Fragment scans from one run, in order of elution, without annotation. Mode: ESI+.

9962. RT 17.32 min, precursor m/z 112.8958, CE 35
[peak 51.2424 658, peak 55.0834 787, peak 58.5388 621, peak 72.3909 667, peak 112.8959 999]

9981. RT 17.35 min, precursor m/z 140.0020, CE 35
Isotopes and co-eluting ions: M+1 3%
[peak 53.9395 197, peak 61.0456 185, peak 69.0339 999, peak 100.0501 176, peak 120.1167 176]

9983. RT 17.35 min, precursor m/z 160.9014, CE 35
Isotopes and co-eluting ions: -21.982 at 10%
[peak 50.2525 612, peak 54.6182 751, peak 57.6151 633, peak 61.1094 678, peak 62.7377 714, peak 66.5438 585, peak 74.1238 601, peak 74.7534 598, peak 94.5454 604, peak 132.2150 707, peak 160.9020 999]

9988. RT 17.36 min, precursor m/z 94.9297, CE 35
[peak 52.7788 764, peak 58.4731 732, peak 67.3258 814, peak 94.9298 999]

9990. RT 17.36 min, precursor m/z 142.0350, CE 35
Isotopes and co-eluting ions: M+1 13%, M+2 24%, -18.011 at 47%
[peak 69.1200 769, peak 78.9749 775, peak 101.0023 776, peak 106.6963 999, peak 114.4603 844]

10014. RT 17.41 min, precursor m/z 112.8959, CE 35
[peak 97.9909 757, peak 104.8984 708, peak 112.8963 999]

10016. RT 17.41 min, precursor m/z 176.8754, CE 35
[peak 88.0203 217, peak 98.9758 365, peak 139.9601 232, peak 176.8758 999]

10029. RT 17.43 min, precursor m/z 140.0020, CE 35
[peak 58.7489 252, peak 61.4594 275, peak 66.0700 241, peak 69.0337 999, peak 71.7851 242, peak 120.6262 250]

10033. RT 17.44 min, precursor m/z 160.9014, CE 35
[peak 58.5158 757, peak 58.8757 653, peak 67.5527 672, peak 70.6877 592, peak 98.8167 633, peak 99.6142 681, peak 103.4400 719, peak 106.2350 702, peak 115.3462 690, peak 160.9017 999]

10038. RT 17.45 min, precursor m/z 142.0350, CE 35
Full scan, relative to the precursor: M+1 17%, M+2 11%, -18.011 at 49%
[peak 54.1564 868, peak 55.4562 815, peak 62.7368 856, peak 90.5280 922, peak 91.8196 856, peak 102.6963 833, peak 103.6826 999]

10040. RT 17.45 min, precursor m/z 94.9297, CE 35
[peak 62.6630 999, peak 63.2331 997]

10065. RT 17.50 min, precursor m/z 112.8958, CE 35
[peak 65.9604 977, peak 109.1370 790, peak 112.8958 999]

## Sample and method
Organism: Vibrio cholerae
Mass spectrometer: Thermo Fusion Orbitrap
Strain: N16961 background
Method: hilic pos
Material: bacterial cells
Sample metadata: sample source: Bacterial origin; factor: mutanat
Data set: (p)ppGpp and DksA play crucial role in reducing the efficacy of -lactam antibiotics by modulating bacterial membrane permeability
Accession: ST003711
